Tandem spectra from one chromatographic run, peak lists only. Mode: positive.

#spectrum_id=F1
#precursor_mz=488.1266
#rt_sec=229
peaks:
(204.069,100)
(97.028,25)
(334.079,22)
(158.064,14)
(75.026,5)

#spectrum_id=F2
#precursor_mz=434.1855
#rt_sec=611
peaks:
(119.085,100)
(135.080,29)
(300.112,21)
(367.147,18)
(185.012,14)
(144.026,14)
(166.039,14)
(415.211,13)
(107.085,10)
(434.183,9)
(233.075,4)

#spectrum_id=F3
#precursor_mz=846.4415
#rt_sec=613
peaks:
(437.193,100)
(119.085,69)
(415.211,38)
(135.080,25)
(432.238,14)
(281.137,8)
(147.065,4)

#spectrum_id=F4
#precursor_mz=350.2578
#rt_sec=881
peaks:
(350.257,100)
(131.002,93)
(295.194,76)
(313.205,47)
(112.028,41)
(223.049,20)
(95.085,12)
(81.070,7)

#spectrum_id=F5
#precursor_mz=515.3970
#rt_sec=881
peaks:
(350.257,100)
(231.143,47)
(515.395,38)
(112.028,27)
(295.194,23)
(387.240,19)
(131.002,19)
(313.205,13)
(85.101,7)
(71.085,5)

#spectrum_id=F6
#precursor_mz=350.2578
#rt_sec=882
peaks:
(131.002,100)
(350.258,90)
(295.194,53)
(313.206,41)
(112.029,41)
(223.049,16)
(85.101,7)

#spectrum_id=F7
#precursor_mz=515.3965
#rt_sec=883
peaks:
(350.257,100)
(231.143,43)
(515.396,39)
(112.028,31)
(223.049,27)
(387.242,27)
(295.194,25)
(131.002,22)
(313.204,14)
(95.086,7)
(71.086,4)

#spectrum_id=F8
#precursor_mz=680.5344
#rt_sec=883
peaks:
(353.266,100)
(350.259,52)
(515.396,23)
(231.143,10)

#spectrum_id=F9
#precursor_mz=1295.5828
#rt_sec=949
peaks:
(659.288,100)
(1295.586,47)
(660.291,32)
(1293.588,14)
(977.937,12)
(637.306,10)
(974.945,4)

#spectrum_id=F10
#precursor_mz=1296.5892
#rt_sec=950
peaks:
(659.287,100)
(1296.587,44)
(660.291,37)
(977.935,15)
(1293.586,7)
(637.305,6)
(1294.093,6)
(1294.594,5)
(975.453,3)

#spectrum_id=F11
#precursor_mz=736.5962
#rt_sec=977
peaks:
(381.297,100)
(378.289,34)
(557.442,14)
(245.159,4)

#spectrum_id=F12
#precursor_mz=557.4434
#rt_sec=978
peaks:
(378.289,100)
(557.442,73)
(245.159,70)
(112.028,29)
(223.050,27)
(323.225,21)
(415.275,18)
(341.239,13)
(131.002,11)
(85.101,8)
(254.165,8)
(71.085,5)

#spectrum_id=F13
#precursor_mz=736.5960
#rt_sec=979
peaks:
(381.297,100)
(378.289,35)
(382.301,19)
(557.442,14)
(245.159,4)

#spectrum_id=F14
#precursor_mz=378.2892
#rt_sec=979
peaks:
(378.290,100)
(131.002,65)
(323.226,43)
(341.236,32)
(267.269,18)
(359.248,15)

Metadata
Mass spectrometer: impact II
Preparation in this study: Cultures extracted by ethyl acetate liquid-liquid or C18 SPE; dried extracts in 80% MeOH; Kinetex C18 UHPLC, water/MeCN with formic acid, Bruker Impact II Qq-TOF, positive ESI, data-dependent MS/MS.
Study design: Three clinical Burkholderia cenocepacia strains were grown in synthetic cystic fibrosis sputum medium (SCFM2) and LB, with or without trimethoprim, and harvested at 24 and 48 h. The study compares secondary metabolite production across medium, antibiotic and strain.
Run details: medium: SCFM2; extract: C18 solid-phase extraction; time: 48 h; dose: 30 uM; run type: medium control
Project: Burkholderia trimethoprim SCFM2vsLB
Accession: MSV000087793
